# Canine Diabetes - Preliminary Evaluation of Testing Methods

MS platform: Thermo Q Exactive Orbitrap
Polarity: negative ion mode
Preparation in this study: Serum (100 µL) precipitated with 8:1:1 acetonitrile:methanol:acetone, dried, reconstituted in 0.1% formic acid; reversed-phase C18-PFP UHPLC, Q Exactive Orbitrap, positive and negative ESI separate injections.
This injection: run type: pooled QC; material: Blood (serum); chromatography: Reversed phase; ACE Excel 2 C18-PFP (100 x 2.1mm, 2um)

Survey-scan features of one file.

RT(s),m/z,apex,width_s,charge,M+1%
39,490.865,6.7e4,2,-,-
39,663.864,5.6e4,1,-,-
39,860.849,3.4e5,2,-,-
39,586.882,3.1e5,2,1,23
39,654.870,2.1e5,2,1,39
39,670.844,2.0e5,2,1,39
39,790.847,1.3e5,2,1,48
39,797.836,8.7e4,1,-,-
39,731.853,7.6e4,2,-,-
39,996.823,6.3e4,1,-,-
39,737.834,5.8e4,1,-,-
39,518.894,3.6e5,2,1,20
39,806.819,1.4e5,2,1,63
39,758.873,1.4e5,2,-,-
39,874.808,1.1e5,2,1,62
39,697.858,9.0e4,2,-,-
39,804.809,8.2e4,2,1,77
40,262.919,3.4e5,3,-,-
40,448.891,2.1e5,2,-,-
40,602.856,2.0e5,2,1,20
40,398.894,1.8e5,2,-,-
40,738.831,1.7e5,2,1,55
40,902.830,1.7e5,1,1,24
40,722.860,1.6e5,2,1,44
40,942.791,1.1e5,2,-,-
40,464.866,9.2e4,2,-,-
40,396.877,8.2e4,2,-,-
40,668.830,7.7e4,2,-,-
40,705.847,7.0e4,1,-,-
40,754.802,6.7e4,2,-,-
40,703.834,5.5e4,1,-,-
40,330.906,4.1e5,2,-,-
40,446.876,1.2e5,2,-,-
40,970.817,1.1e5,2,-,-
40,775.341,1.0e5,1,2,100
40,630.879,9.8e4,2,-,-
40,532.852,8.9e4,2,-,-
40,877.324,8.8e4,1,2,119
40,826.857,8.6e4,1,-,-
40,911.315,7.8e4,1,2,101
40,833.837,7.8e4,1,-,-
40,741.347,7.3e4,2,-,-
40,909.805,6.3e4,1,-,-
40,773.831,6.0e4,2,-,-
40,944.809,3.9e5,2,1,19
40,774.842,3.7e5,1,1,27
40,732.861,3.7e5,2,1,16
40,892.795,3.2e5,1,1,19
40,842.831,3.2e5,1,1,27
40,800.849,3.0e5,2,1,26
40,698.866,3.0e5,2,1,24
40,834.842,2.8e5,2,1,25
40,706.855,2.6e5,1,1,44
40,868.837,2.5e5,2,1,22
40,960.782,2.5e5,1,-,-
40,466.881,2.3e5,2,-,-
40,910.818,2.2e5,1,1,35
40,928.837,2.2e5,2,-,-
40,534.868,2.2e5,2,1,22
40,936.825,1.8e5,1,-,-
40,690.882,1.7e5,2,-,-
40,664.876,1.5e5,1,-,-
40,952.797,1.3e5,1,-,-
40,680.848,1.1e5,1,-,-
40,978.807,1.1e5,1,-,-
40,707.354,9.5e4,2,2,124
40,835.342,8.6e4,1,2,80
40,638.866,8.1e4,1,-,-
40,869.336,7.8e4,2,2,73
40,937.323,7.6e4,1,-,-
40,801.348,7.6e4,2,2,102
40,851.317,7.3e4,1,2,144
40,890.779,7.2e4,2,-,-
40,822.792,7.1e4,1,-,-
40,903.330,6.4e4,1,2,64
40,832.799,5.9e4,1,-,-
40,749.335,5.9e4,1,2,137
40,766.854,4.0e5,2,1,22
40,782.829,3.3e5,1,1,31
40,850.815,2.9e5,1,1,36
40,816.822,2.8e5,1,1,42
40,884.809,2.4e5,1,1,27
40,748.834,2.2e5,1,1,36
40,918.803,2.2e5,2,1,45
40,772.793,2.0e5,1,-,-
40,636.816,1.7e5,1,-,-
40,809.335,1.5e5,1,2,138
40,733.361,1.1e5,2,2,53
40,976.755,9.9e4,1,-,-
40,767.355,9.1e4,2,2,96
40,725.374,8.3e4,1,-,-
40,783.328,7.0e4,1,2,147
40,618.826,6.9e4,2,-,-
40,817.324,6.9e4,1,-,-
40,714.842,3.5e5,1,1,27
40,280.908,2.8e5,2,-,-
40,866.790,1.5e5,1,-,-
40,840.783,1.4e5,1,-,-
40,735.831,1.1e5,1,-,-
40,350.896,1.1e5,3,-,-
40,761.841,9.3e4,1,-,-
40,96.969,8.4e4,1,-,-
40,164.957,7.2e4,1,-,-
40,753.852,5.9e4,1,-,-
41,730.818,4.0e5,1,-,-
41,528.853,3.9e5,1,-,-
41,596.841,3.4e5,1,-,-
41,580.866,2.9e5,1,-,-
41,678.805,2.7e5,1,-,-
41,610.817,2.7e5,1,-,-
41,798.806,2.3e5,1,-,-
41,113.981,1.3e5,3,-,-
41,701.838,8.3e4,1,-,-
41,586.811,4.3e5,1,-,-
41,512.879,3.9e5,1,-,-
41,652.802,3.9e5,1,-,-
41,570.837,3.6e5,1,-,-
41,542.829,3.5e5,1,-,-
41,720.790,2.9e5,1,-,-
41,338.867,2.9e5,2,-,-
41,474.842,2.8e5,1,-,-
41,654.798,2.7e5,1,-,-
41,626.796,2.6e5,1,-,-
41,600.788,2.6e5,1,-,-
41,304.903,2.5e5,1,-,-
41,406.854,2.5e5,1,-,-
41,628.795,2.3e5,1,-,-
41,638.824,2.2e5,1,-,-
41,602.786,2.2e5,1,-,-
41,294.875,2.1e5,2,-,-
41,712.756,2.1e5,1,-,-
41,236.916,1.9e5,1,-,-
41,694.784,1.9e5,1,-,-
41,340.864,1.5e5,1,-,-
41,706.811,1.4e5,1,-,-
41,476.840,1.4e5,1,-,-
41,408.852,1.2e5,1,-,-
41,684.755,1.2e5,1,-,-
41,490.824,4.7e5,1,-,-
41,576.783,4.5e5,1,-,-
41,574.785,3.8e5,1,-,-
41,560.808,3.5e5,1,-,-
41,558.811,3.5e5,1,-,-
41,644.770,2.8e5,1,-,-
41,642.772,2.6e5,1,-,-
41,548.782,2.5e5,2,-,-
41,532.801,2.4e5,1,-,-
41,464.814,2.3e5,2,-,-
41,632.744,2.2e5,1,-,-
41,660.745,1.9e5,1,-,-
41,368.871,1.9e5,1,-,-
41,592.757,1.8e5,1,-,-
41,590.758,1.7e5,1,-,-
41,686.752,1.6e5,1,-,-
41,702.729,1.6e5,1,-,-
41,534.799,1.6e5,1,-,-
41,676.724,1.6e5,1,-,-
41,636.739,1.6e5,1,-,-
41,718.704,1.4e5,1,-,-
41,494.818,1.4e5,1,-,-
41,658.748,1.4e5,1,-,-
41,616.767,1.4e5,1,-,-
41,578.782,1.1e5,1,-,-
41,744.710,1.0e5,1,-,-
41,562.807,1.0e5,1,-,-
41,594.754,9.5e4,1,-,-
41,504.847,8.8e4,1,-,-
41,310.848,7.2e4,1,-,-
41,482.792,4.2e5,1,-,-
41,550.779,3.1e5,1,-,-
41,634.741,3.1e5,1,-,-
41,480.795,3.1e5,1,-,-
41,396.826,2.7e5,2,-,-
41,608.737,2.3e5,1,-,-
41,426.830,2.1e5,1,-,-
41,650.716,2.1e5,2,-,-
41,524.769,2.0e5,1,-,-
41,666.693,2.0e5,1,-,-
41,522.772,1.9e5,2,-,-
41,510.793,1.9e5,1,-,-
41,466.811,1.7e5,2,-,-
41,684.666,1.5e5,1,-,-
41,694.695,1.3e5,1,-,-
41,552.778,1.3e5,1,-,-
41,610.735,1.2e5,1,-,-
41,710.670,9.0e4,1,-,-
41,704.721,8.9e4,1,-,-
41,724.651,8.8e4,1,-,-
41,760.688,8.5e4,1,-,-
41,496.770,3.7e5,2,-,-
41,566.754,3.7e5,1,-,-
41,624.711,3.4e5,1,-,-
41,614.683,3.3e5,1,-,-
41,564.756,3.0e5,1,-,-
41,558.723,2.4e5,1,-,-
41,640.687,2.3e5,1,-,-
41,598.707,2.2e5,1,-,-
41,626.711,2.1e5,1,-,-
41,484.789,2.1e5,1,-,-
41,554.728,2.0e5,1,-,-
